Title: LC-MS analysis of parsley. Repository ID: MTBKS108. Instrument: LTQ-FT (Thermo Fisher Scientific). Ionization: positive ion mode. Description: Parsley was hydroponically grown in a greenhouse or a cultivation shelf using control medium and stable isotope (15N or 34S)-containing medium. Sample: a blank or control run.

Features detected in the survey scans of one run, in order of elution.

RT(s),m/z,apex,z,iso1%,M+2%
6052,368.5854,1.5e4,-,-,-
6052,271.1880,1.0e4,-,-,-
6052,502.6327,9.4e3,-,-,-
6052,653.5708,7.6e3,-,-,-
6052,592.3322,5.6e3,-,-,-
6054,730.5677,1.1e4,-,-,-
6054,953.4916,8.0e3,-,-,-
6054,616.4780,7.1e3,-,-,-
6056,695.3980,1.4e4,-,-,-
6056,709.5147,1.4e4,-,-,-
6056,591.3867,9.7e3,-,-,-
6056,343.2661,8.0e3,-,-,-
6058,394.9011,1.0e4,-,-,-
6058,327.6114,9.5e3,-,-,-
6058,916.5367,9.3e3,-,-,-
6058,639.5381,8.5e3,-,-,-
6060,630.4939,8.1e3,-,-,-
6060,604.4025,7.5e3,-,-,-
6060,570.4437,5.9e3,-,-,-
6062,1118.8693,1.4e4,-,-,-
6062,509.4050,1.1e4,-,-,-
6062,564.8816,9.1e3,-,-,-
6062,686.5417,8.4e3,-,-,-
6062,492.2807,5.9e3,-,-,-
6062,371.1012,5.4e3,-,-,-
6064,327.2014,1.6e4,-,-,-
6064,394.3524,1.1e4,-,-,-
6064,953.8346,8.7e3,-,-,-
6064,520.8403,7.0e3,-,-,-
6064,686.5574,6.1e3,-,-,-
6066,547.3604,1.3e4,-,-,-
6066,691.4464,1.0e4,-,-,-
6066,408.2768,9.3e3,-,-,-
6066,440.2675,8.9e3,-,-,-
6068,377.3263,1.7e4,-,-,-
6068,968.8040,1.6e4,-,-,-
6068,520.0880,1.3e4,-,-,-
6068,517.4696,1.1e4,-,-,-
6070,609.5317,1.1e4,-,-,-
6070,448.5394,9.4e3,-,-,-
6072,249.2062,1.1e4,-,-,-
6074,327.6188,8.5e3,-,-,-
6074,643.5154,6.5e3,-,-,-
6076,749.4236,1.3e4,-,-,-
6076,503.3348,1.0e4,-,-,-
6076,497.4243,8.0e3,-,-,-
6076,862.6470,7.5e3,-,-,-
6076,982.7924,7.4e3,-,-,-
6076,966.7514,7.1e3,-,-,-
6077,399.3081,1.5e4,-,-,-
6077,564.2773,1.1e4,-,-,-
6077,484.3997,1.1e4,-,-,-
6077,480.9196,9.1e3,-,-,-
6077,598.3433,6.5e3,-,-,-
6080,283.1750,1.5e4,-,-,-
6080,752.5573,8.8e3,-,-,-
6080,643.5670,8.8e3,-,-,-
6080,896.7384,7.8e3,-,-,-
6082,642.5156,1.1e4,-,-,-
6082,645.5837,8.0e3,-,-,-
6082,614.3506,7.8e3,-,-,-
6082,329.2877,7.1e3,-,-,-
6082,949.8254,6.9e3,-,-,-
6082,702.5511,6.7e3,-,-,-
6084,834.6166,1.7e4,-,-,-
6084,466.4104,1.6e4,-,-,-
6084,489.3327,1.0e4,-,-,-
6084,818.6204,9.4e3,-,-,-
6084,338.3418,6.1e3,-,-,-
6086,654.5395,1.3e4,-,-,-
6086,475.3168,1.1e4,-,-,-
6086,368.5828,7.8e3,-,-,-
6086,394.9059,7.3e3,-,-,-
6088,913.7516,1.5e4,1,74,-
6088,527.0727,1.3e4,-,-,-
6088,407.2791,1.3e4,-,-,-
6088,520.9668,1.1e4,-,-,-
6090,422.3001,9.4e3,-,-,-
6090,695.5003,9.3e3,-,-,-
6090,439.3822,5.9e3,-,-,-
6092,425.2970,1.2e4,-,-,-
6092,844.0874,1.0e4,-,-,-
6092,674.5941,9.7e3,-,-,-
6092,713.5760,9.6e3,-,-,-
6092,371.2275,8.7e3,-,-,-
6092,1290.1724,7.8e3,-,-,-
6094,955.8561,1.0e4,-,-,-
6094,1121.2503,9.5e3,-,-,-
6094,967.8379,9.1e3,-,-,-
6094,656.5546,8.1e3,-,-,-
6094,345.2822,7.2e3,-,-,-
6096,450.2237,1.2e4,-,-,-
6096,422.3842,1.1e4,-,-,-
6096,764.5206,7.7e3,-,-,-
6096,639.5364,5.6e3,-,-,-
6096,546.5973,5.6e3,-,-,-
6096,526.4199,5.4e3,-,-,-
6098,460.7531,1.1e4,-,-,-
6098,644.4727,9.6e3,-,-,-
6098,747.5227,9.2e3,-,-,-
6098,395.4515,8.6e3,-,-,-
6098,680.4536,8.0e3,-,-,-
6098,426.2879,7.6e3,-,-,-
6100,915.5347,1.7e4,-,-,-
6100,746.5628,1.6e4,-,-,-
6100,450.7877,1.3e4,-,-,-
6100,448.5393,9.6e3,-,-,-
6100,328.2748,9.4e3,-,-,-
6100,558.5800,9.2e3,-,-,-
6100,327.6203,7.7e3,-,-,-
6100,358.3681,5.7e3,-,-,-
6100,1286.0940,5.4e3,-,-,-
6102,686.5569,1.1e4,-,-,-
6102,450.3214,1.0e4,-,-,-
6102,509.4053,9.2e3,-,-,-
6104,671.5459,1.5e4,-,-,-
6104,587.4706,1.3e4,-,-,-
6104,519.3370,9.8e3,-,-,-
6106,679.4492,1.4e4,-,-,-
6106,720.5631,1.2e4,-,-,-
6106,611.6050,1.0e4,-,-,-
6106,694.6323,7.9e3,-,-,-
6106,640.5395,7.4e3,-,-,-
6106,832.6339,7.3e3,-,-,-
6106,666.5610,5.4e3,-,-,-
6109,694.4962,1.6e4,-,-,-
6109,510.4076,4.5e3,-,-,-
6111,198.1852,1.3e4,-,-,-
6111,587.4705,1.2e4,-,-,-
6111,1121.2790,1.2e4,-,-,-
6111,565.3558,5.1e3,-,-,-
6113,249.2061,1.1e4,-,-,-
6113,916.5376,1.1e4,-,-,-
6113,612.5754,1.0e4,-,-,-
6113,724.5062,8.3e3,-,-,-
6115,706.5835,1.2e4,-,-,-
6115,300.2897,8.0e3,-,-,-
6117,816.5852,1.1e4,-,-,-
6117,747.8651,8.9e3,-,-,-
6117,537.5756,8.6e3,-,-,-
6119,965.8226,1.4e4,-,-,-
6119,696.4757,1.4e4,-,-,-
6119,1270.1670,1.1e4,-,-,-
6119,774.5942,7.8e3,-,-,-
6119,645.5835,7.2e3,-,-,-
6119,937.6900,4.2e3,-,-,-
6121,892.6575,1.7e4,1,65,-
6121,957.1241,1.4e4,-,-,-
6121,689.5773,9.5e3,-,-,-
6121,338.3418,8.9e3,-,-,-
6121,1287.0877,8.7e3,-,-,-
6121,665.4604,8.6e3,-,-,-
6121,564.8814,8.0e3,-,-,-
6123,430.3166,1.1e4,-,-,-
6123,642.5149,8.3e3,-,-,-
6123,920.6871,8.1e3,-,-,-
6123,614.4619,6.5e3,-,-,-
6123,642.4956,6.1e3,-,-,-
6125,368.5874,1.4e4,-,-,-
6125,271.1879,1.2e4,-,-,-
6125,389.2686,8.1e3,-,-,-
6125,614.4991,6.6e3,-,-,-
6125,717.5339,5.4e3,-,-,-
6127,963.5339,1.4e4,-,-,-
6127,587.4705,1.1e4,-,-,-
6127,672.5057,5.0e3,-,-,-
6127,494.2958,5.0e3,-,-,-
6127,644.5735,4.9e3,-,-,-
6129,422.3843,1.3e4,-,-,-
6129,953.4884,1.2e4,-,-,-
6129,198.1851,9.0e3,-,-,-
6131,955.8593,1.6e4,-,-,-
6131,650.6271,1.5e4,-,-,-
6131,399.3082,1.3e4,-,-,-
6131,654.5754,1.3e4,-,-,-
6131,850.2526,1.1e4,-,-,-
6131,408.3686,1.0e4,-,-,-
6131,220.2440,7.7e3,-,-,-
6131,792.4442,7.5e3,-,-,-
6131,641.5546,6.7e3,-,-,-
6131,520.3121,6.0e3,-,-,-
6133,480.8128,1.3e4,-,-,-
6133,422.2903,1.2e4,-,-,-
6133,489.3326,1.1e4,-,-,-
6133,1266.1390,1.0e4,-,-,-
6133,842.1128,1.0e4,-,-,-
6133,254.0893,9.0e3,-,-,-
6133,501.0122,8.9e3,-,-,-
6133,1000.2866,8.4e3,-,-,-
6133,748.5239,5.7e3,-,-,-
6137,878.6439,7.3e3,-,-,-
6137,644.4745,4.6e3,-,-,-
6139,688.5732,1.6e4,-,-,-
6139,805.6066,1.2e4,-,-,-
6139,1250.1519,1.1e4,-,-,-
6139,818.6211,1.0e4,-,-,-
6141,328.2846,1.6e4,-,-,-
6141,614.3498,1.1e4,-,-,-
6141,642.5763,1.0e4,-,-,-
6143,519.9626,1.4e4,-,-,-
6143,713.5756,1.3e4,-,-,-
6143,267.2680,1.2e4,-,-,-
6143,1286.0857,1.1e4,-,-,-
6143,475.3168,1.0e4,-,-,-
6143,658.5708,8.7e3,-,-,-
6143,837.2176,8.2e3,-,-,-
6143,667.5154,8.2e3,-,-,-
6145,650.6271,1.5e4,-,-,-
6145,651.6287,1.0e4,-,-,-
6145,1251.1511,9.6e3,-,-,-
6145,699.5961,9.4e3,-,-,-
6145,614.3898,7.6e3,-,-,-
6145,430.3165,7.6e3,-,-,-
6147,924.2722,1.3e4,-,-,-
6147,448.2598,1.2e4,-,-,-
6147,436.3052,1.1e4,-,-,-
6147,249.2061,9.9e3,-,-,-
6147,448.5402,8.9e3,-,-,-
6147,1290.1800,7.8e3,-,-,-
6149,559.8862,1.3e4,-,-,-
6149,967.8380,1.2e4,-,-,-
6149,527.0745,9.7e3,-,-,-
6149,343.2664,9.2e3,-,-,-
6149,461.3300,8.9e3,-,-,-
6149,686.5417,8.7e3,-,-,-
6149,649.4023,8.4e3,-,-,-
6149,494.2965,7.9e3,-,-,-
6152,1264.1286,1.6e4,-,-,-
6152,763.5180,1.4e4,-,-,-
6152,451.0707,1.3e4,-,-,-
6152,271.1879,1.2e4,-,-,-
6152,611.6063,1.1e4,-,-,-
6152,738.5734,1.1e4,-,-,-
6152,936.6827,9.8e3,-,-,-
6152,866.4618,7.7e3,-,-,-
6154,669.6055,1.2e4,-,-,-
6154,735.5243,1.1e4,-,-,-
6154,998.2917,1.1e4,-,-,-
6154,744.5826,9.6e3,-,-,-
6154,643.5676,9.1e3,-,-,-
6154,643.5132,8.4e3,-,-,-
6154,506.2959,7.0e3,-,-,-
6154,703.2132,5.9e3,-,-,-
6156,552.9098,1.7e4,-,-,-
6156,669.6030,1.1e4,-,-,-
6156,694.4583,1.0e4,-,-,-
6156,734.5110,1.0e4,-,-,-
6156,127.3361,9.2e3,-,-,-
6156,522.3272,7.2e3,-,-,-
6158,253.0859,1.7e4,-,-,-
6158,368.5920,1.6e4,-,-,-
6158,405.2629,1.3e4,-,-,-
6158,564.2762,1.2e4,-,-,-
6158,862.6475,1.2e4,-,-,-
6158,844.0864,1.0e4,-,-,-
6158,893.6562,9.4e3,-,-,-
6158,516.8506,8.7e3,-,-,-
6158,556.1736,8.6e3,-,-,-
6160,335.2945,1.7e4,-,-,-
6160,450.3215,1.7e4,-,-,-
6160,1269.1634,1.6e4,-,-,-
6160,537.1492,1.6e4,-,-,-
6160,427.2455,1.4e4,-,-,-
6160,895.5037,1.2e4,-,-,-
6160,593.5979,9.2e3,-,-,-
6160,614.2413,5.2e3,-,-,-
6162,960.9597,1.6e4,-,-,-
6162,890.5477,1.6e4,-,-,-
6162,564.7203,1.5e4,-,-,-
6162,955.8633,1.1e4,-,-,-
6162,671.5847,1.1e4,-,-,-
6162,788.6090,8.9e3,-,-,-
6164,1356.5457,1.0e4,-,-,-
6164,391.2843,8.8e3,-,-,-
6164,701.5756,8.2e3,-,-,-
6164,327.6215,8.1e3,-,-,-
6164,520.3117,6.3e3,-,-,-
6166,517.5933,1.4e4,-,-,-
6166,702.2139,1.3e4,-,-,-
6166,707.4561,1.0e4,-,-,-
6166,1351.4537,1.0e4,-,-,-
6168,552.8524,1.2e4,-,-,-
6168,677.4449,1.2e4,-,-,-
6168,1250.1503,1.1e4,-,-,-
6168,540.3012,8.8e3,-,-,-
6170,638.4345,1.6e4,-,-,-
6170,566.3746,1.6e4,-,-,-
6170,652.4494,1.6e4,1,54,-
6170,654.5657,1.2e4,-,-,-
6170,655.5516,1.1e4,-,-,-
6170,674.5932,8.5e3,-,-,-
6172,853.5880,1.1e4,-,-,-
6172,774.5941,1.1e4,-,-,-
6172,638.3731,6.4e3,-,-,-
6172,633.4563,6.0e3,-,-,-
6172,926.2700,5.2e3,-,-,-
6174,401.2903,1.1e4,-,-,-
6174,792.4427,8.7e3,-,-,-
6176,282.2790,1.7e4,-,-,-
6176,594.3482,1.4e4,-,-,-
6176,527.0719,1.3e4,-,-,-
6176,666.5619,1.0e4,-,-,-
6179,654.5761,1.7e4,-,-,-
6179,628.4996,1.6e4,-,-,-
6179,624.4178,1.6e4,-,-,-
6179,342.3003,1.3e4,-,-,-
6179,608.3946,1.2e4,-,-,-
6179,655.5694,1.0e4,-,-,-
6179,691.0482,1.0e4,-,-,-
6179,371.1013,9.0e3,-,-,-
6179,616.4785,8.9e3,-,-,-
6179,552.8390,8.2e3,-,-,-
6181,460.7194,1.4e4,-,-,-
6181,368.5724,1.4e4,-,-,-
6181,198.1852,1.0e4,-,-,-
6181,749.4241,9.2e3,-,-,-
6181,672.5253,9.2e3,-,-,-
6181,464.2857,8.7e3,-,-,-
6181,566.3537,8.3e3,-,-,-
6183,809.5609,1.4e4,-,-,-
6183,1250.1491,1.3e4,-,-,-
6183,598.4895,1.1e4,-,-,-
6183,484.4005,8.0e3,-,-,-
6185,948.7601,1.6e4,-,-,-
6185,668.5938,1.1e4,-,-,-
6185,614.2717,9.7e3,-,-,-
6187,805.6084,1.5e4,-,-,-
6187,624.4189,1.2e4,-,-,-
6187,702.5374,8.6e3,-,-,-
6187,965.8257,6.6e3,-,-,-
6189,760.5794,1.4e4,-,-,-
6191,517.3451,1.2e4,-,-,-
6191,589.4286,1.2e4,-,-,-
6191,774.5927,9.8e3,-,-,-
6191,656.5312,9.8e3,-,-,-
6191,964.7350,7.5e3,-,-,-
6191,605.4102,6.9e3,-,-,-
6191,816.5832,6.0e3,-,-,-
6191,480.2804,5.0e3,-,-,-
6193,516.7257,1.2e4,-,-,-
6193,747.5230,8.5e3,-,-,-
6193,520.2752,5.7e3,-,-,-
6195,640.5603,1.7e4,-,-,-
6195,450.7884,1.2e4,-,-,-
6195,554.4628,1.2e4,-,-,-
6195,645.5949,1.1e4,-,-,-
6195,566.3748,9.1e3,-,-,-
6195,644.5082,7.6e3,-,-,-
6195,220.2483,6.3e3,-,-,-
6197,524.4523,1.6e4,-,-,-
6197,736.5434,1.1e4,-,-,-
6197,523.7530,7.9e3,-,-,-
6200,327.6239,9.4e3,-,-,-
6200,480.9192,8.9e3,-,-,-
6200,614.3698,8.1e3,-,-,-
6200,696.4751,7.2e3,-,-,-
6202,545.4028,1.7e4,-,-,-
6202,556.2757,1.6e4,-,-,-
6202,669.6034,1.6e4,-,-,-
6202,978.7989,1.1e4,1,98,-
6202,700.5724,9.7e3,-,-,-
6202,604.3693,6.7e3,-,-,-
6202,283.1744,6.2e3,-,-,-
6202,644.4736,5.7e3,-,-,-
6202,1287.0878,5.1e3,-,-,-
6204,520.9667,1.2e4,-,-,-
6204,657.5678,1.0e4,-,-,-
6204,520.3117,7.2e3,-,-,-
6204,592.3700,5.7e3,-,-,-
6206,764.5218,1.3e4,-,-,-
6206,716.5514,9.8e3,-,-,-
6206,1264.1244,4.9e3,-,-,-
6208,310.3099,1.1e4,-,-,-
6208,448.5391,1.0e4,-,-,-
6208,895.5048,7.3e3,-,-,-
6208,618.3854,6.1e3,-,-,-
6210,425.3014,1.7e4,-,-,-
6210,449.3799,1.3e4,-,-,-
6210,536.3072,1.2e4,-,-,-
6210,650.6274,8.8e3,-,-,-
6210,510.2916,7.9e3,-,-,-
6210,538.3229,7.5e3,-,-,-
6210,427.2456,5.9e3,-,-,-
6210,652.3905,5.7e3,-,-,-
6212,604.4066,1.2e4,-,-,-
6214,643.5126,7.1e3,-,-,-
6214,764.5383,6.1e3,-,-,-
6216,790.5903,1.3e4,-,-,-
6218,480.4259,1.6e4,-,-,-
6218,789.8399,1.5e4,-,-,-
6218,559.8842,1.0e4,-,-,-
6218,609.3617,9.4e3,-,-,-
6218,564.3383,5.9e3,-,-,-
6220,552.8449,1.1e4,-,-,-
6220,408.3687,9.2e3,-,-,-
6220,792.4420,7.7e3,-,-,-
6220,559.4173,6.2e3,-,-,-
6222,633.4546,6.9e3,-,-,-
6222,450.2697,6.6e3,-,-,-
6224,436.3995,9.0e3,-,-,-
